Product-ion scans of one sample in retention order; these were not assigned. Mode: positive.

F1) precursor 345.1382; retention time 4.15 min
166.0832	10
181.0212	16
197.1880	16
201.0462	100
203.0464	10
209.0646	23
228.0123	10
243.0939	12
250.1800	15
283.0075	14
285.0930	6
287.1387	10
291.2603	5
305.2419	17
316.0983	22
322.0323	11
329.2690	8
343.2781	6

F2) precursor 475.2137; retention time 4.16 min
133.0850	12
161.0110	8
169.0891	8
180.1041	5
197.0719	6
211.0892	7
225.0704	8
299.1070	8
315.1406	6
325.1393	6
330.8664	6
331.0922	4
359.1354	5
387.1611	6
397.9731	6
448.1903	7
457.8954	8
475.2141	100

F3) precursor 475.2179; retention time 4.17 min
101.0565	16
158.0735	48
173.0816	51
256.9727	35
276.1589	28
292.9306	45
293.1461	52
299.1068	100
313.1238	45
319.1044	29
359.2441	29
369.0850	37
388.1617	44
421.2313	24
435.0422	29
441.1158	31
448.1763	20
473.3502	29

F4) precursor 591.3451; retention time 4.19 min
138.0931	10
160.9884	12
233.1351	5
262.9275	5
275.1380	6
278.1891	100
279.1974	7
313.2036	5
334.0840	6
363.0202	11
365.1900	7
389.0151	8
395.2672	7
449.0948	8
478.9403	5
547.1453	9
568.1620	6
589.3259	9

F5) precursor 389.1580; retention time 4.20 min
111.0002	9
124.0401	12
147.1153	14
181.1212	12
192.0708	8
196.9752	9
197.0052	22
201.0457	100
201.1287	8
203.0437	16
233.0387	12
236.9322	16
300.9988	9
335.1830	13
335.2520	12
370.2697	8
387.2305	8
389.1593	21

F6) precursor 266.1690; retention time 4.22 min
208.1393	9
247.9611	17
251.1867	21
266.1727	100

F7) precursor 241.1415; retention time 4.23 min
106.0391	9
161.1328	11
164.0755	7
191.0661	12
196.0510	12
223.1691	6
241.1421	100

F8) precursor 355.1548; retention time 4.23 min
137.0586	84
138.0612	28
163.0731	22
177.0914	100
177.1638	22
178.0945	29
179.0653	46
181.0745	10
193.1882	14
207.0055	12
217.1598	7
245.1475	10
313.3319	18
331.2116	14
331.2994	16
335.2197	9
355.1582	93

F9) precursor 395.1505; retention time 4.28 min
159.0484	11
162.0646	8
175.1461	15
206.1311	11
284.9407	8
293.7090	14
294.8789	12
303.1301	10
318.9780	9
349.2094	11
393.1122	15
395.1483	100

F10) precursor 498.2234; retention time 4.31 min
89.0605	8
117.0899	17
133.0861	30
155.0986	12
159.1012	10
161.0528	9
177.1123	20
221.1334	11
246.1677	9
251.1714	10
323.2175	8
327.2068	13
457.2008	100
458.1914	9
458.2167	9
475.2092	33
476.2006	10
495.2691	9

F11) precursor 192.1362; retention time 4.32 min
119.0513	23
127.1101	25
135.1135	29
169.9533	19
175.1455	25
192.1392	100

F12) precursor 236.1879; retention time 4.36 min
86.0945	54
202.1486	7
218.1042	4
229.9925	12
236.1857	100

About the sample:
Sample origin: Homo sapiens
MS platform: maXis
Preparation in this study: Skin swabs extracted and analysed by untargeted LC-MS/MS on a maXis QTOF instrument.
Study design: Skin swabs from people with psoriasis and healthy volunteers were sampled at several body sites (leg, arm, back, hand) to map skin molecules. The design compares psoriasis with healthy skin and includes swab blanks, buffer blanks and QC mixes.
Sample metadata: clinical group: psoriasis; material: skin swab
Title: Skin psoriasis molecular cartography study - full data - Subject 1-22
